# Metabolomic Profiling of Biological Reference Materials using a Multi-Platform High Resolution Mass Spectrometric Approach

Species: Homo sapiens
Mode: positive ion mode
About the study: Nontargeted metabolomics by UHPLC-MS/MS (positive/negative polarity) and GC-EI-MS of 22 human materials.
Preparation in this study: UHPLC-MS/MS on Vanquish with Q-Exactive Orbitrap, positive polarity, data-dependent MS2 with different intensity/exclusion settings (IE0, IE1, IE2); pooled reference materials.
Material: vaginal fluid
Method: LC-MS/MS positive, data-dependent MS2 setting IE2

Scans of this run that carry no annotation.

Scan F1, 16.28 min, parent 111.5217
(57.9350,31)
(70.0651,39)
(88.0041,852)
(89.0018,647)
(97.0094,999)
(98.0071,760)
(106.0147,104)
(107.0124,86)
(109.0277,63)

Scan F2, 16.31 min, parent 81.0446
(53.0388,43)
(54.0341,999)
(79.0541,76)
(81.0450,447)

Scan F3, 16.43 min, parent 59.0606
(59.0494,175)
(59.0606,999)
(59.0687,163)

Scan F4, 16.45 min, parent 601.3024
(493.3275,102)
(527.3317,66)
(529.3528,586)
(563.3105,88)
(565.3260,999)
(601.2994,645)

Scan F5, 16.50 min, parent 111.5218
(57.9350,39)
(78.9985,31)
(88.0041,772)
(89.0018,607)
(97.0094,999)
(98.0070,699)
(106.0147,123)
(107.0124,117)
(109.0276,68)

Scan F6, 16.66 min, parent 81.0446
(54.0341,999)
(79.0541,45)
(81.0449,431)

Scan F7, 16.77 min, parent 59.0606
(50.7626,43)
(59.0606,999)

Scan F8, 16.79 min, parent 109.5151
(72.9370,33)
(77.9985,54)
(86.0062,59)
(87.0039,999)
(96.0092,221)

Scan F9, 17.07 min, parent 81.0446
(53.0390,94)
(54.0341,999)
(79.0541,160)
(81.0452,597)

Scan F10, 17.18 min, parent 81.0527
(54.0341,719)
(79.0541,44)
(81.0527,999)

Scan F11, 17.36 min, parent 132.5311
(79.9963,55)
(86.0963,58)
(88.0041,117)
(89.0018,880)
(97.0092,130)
(98.0071,999)
(100.0138,48)
(101.0111,35)
(107.0123,181)
(110.0254,77)
(117.9594,202)
(118.9672,73)
(119.0310,47)

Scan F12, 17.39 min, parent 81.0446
(54.0341,787)
(63.0110,245)
(79.0542,999)

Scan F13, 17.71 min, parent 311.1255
(59.9096,44)
(59.9415,54)
(106.0380,56)
(127.0268,54)
(127.8406,50)
(142.9384,793)
(298.9356,54)
(311.1255,999)

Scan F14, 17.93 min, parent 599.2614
(142.9384,125)
(311.1256,999)
(563.3077,40)
(599.2645,131)

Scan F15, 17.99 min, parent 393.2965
(142.9384,210)
(311.1256,999)
(393.2968,118)

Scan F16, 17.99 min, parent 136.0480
(54.9973,258)
(136.0482,999)

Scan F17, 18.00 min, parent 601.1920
(90.9766,434)
(104.1070,36)
(158.9645,215)
(226.9511,192)
(264.8558,31)
(329.2424,999)
(397.2300,228)
(465.2190,165)

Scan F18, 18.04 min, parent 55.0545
(51.0232,19)
(53.0025,198)
(53.0389,427)
(55.0545,999)

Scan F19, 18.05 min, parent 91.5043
(50.0154,35)
(52.0185,999)
(59.9304,121)
(65.0261,119)
(66.0213,36)
(89.0017,184)

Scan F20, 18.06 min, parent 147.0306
(64.9273,110)
(97.0074,33)
(105.9535,32)
(122.0191,43)
(123.9642,685)
(124.0147,999)
(128.9506,81)
(142.0253,170)
(147.0308,53)

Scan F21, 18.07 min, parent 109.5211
(72.9371,37)
(77.9985,42)
(86.0063,34)
(87.0039,999)
(96.0092,297)

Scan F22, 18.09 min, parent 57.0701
(53.0025,999)

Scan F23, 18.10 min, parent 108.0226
(68.9427,46)
(81.0447,40)
(85.0067,999)
(94.0120,282)
(106.0304,55)

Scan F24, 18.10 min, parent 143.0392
(55.9346,83)
(56.9425,78)
(57.9428,53)
(59.9306,36)
(60.9307,40)
(60.9578,37)
(72.9370,146)
(73.9375,103)
(78.9969,37)
(79.0177,110)
(88.0231,146)
(90.9476,114)
(91.9481,83)
(97.0076,185)
(102.0127,62)
(113.9635,101)
(114.9651,195)
(118.9673,306)
(119.9506,42)
(119.9678,258)
(120.0234,999)
(125.0233,43)
(128.9504,39)
(131.9742,79)
(132.9758,139)

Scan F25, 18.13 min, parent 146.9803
(55.9347,31)
(64.9273,47)
(97.0076,31)
(122.0190,40)
(123.9642,266)
(124.0147,999)
(128.9505,141)
(142.0253,163)

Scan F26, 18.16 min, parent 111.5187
(55.9346,67)
(70.9418,999)
(70.9578,433)
(88.0041,669)
(88.9522,557)
(88.9682,220)
(89.0018,446)
(95.0602,65)
(97.0094,759)
(98.0071,581)
(106.0147,63)
(106.9628,127)
(107.0123,52)
(109.0273,37)

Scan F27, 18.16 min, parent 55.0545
(51.0233,14)
(53.0025,194)
(53.0389,386)
(55.0545,999)

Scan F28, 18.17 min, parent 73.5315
(53.0389,33)
(55.0545,999)
(56.0497,36)
(56.0578,61)
(59.5213,73)
(68.5265,48)
(71.0291,44)

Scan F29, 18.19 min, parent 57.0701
(53.0025,999)

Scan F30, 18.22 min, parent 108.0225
(68.9428,49)
(71.9292,48)
(80.0497,46)
(81.0447,114)
(85.0067,999)
(88.0043,41)
(92.0580,36)
(94.0120,329)
(97.0092,33)
(106.0303,31)
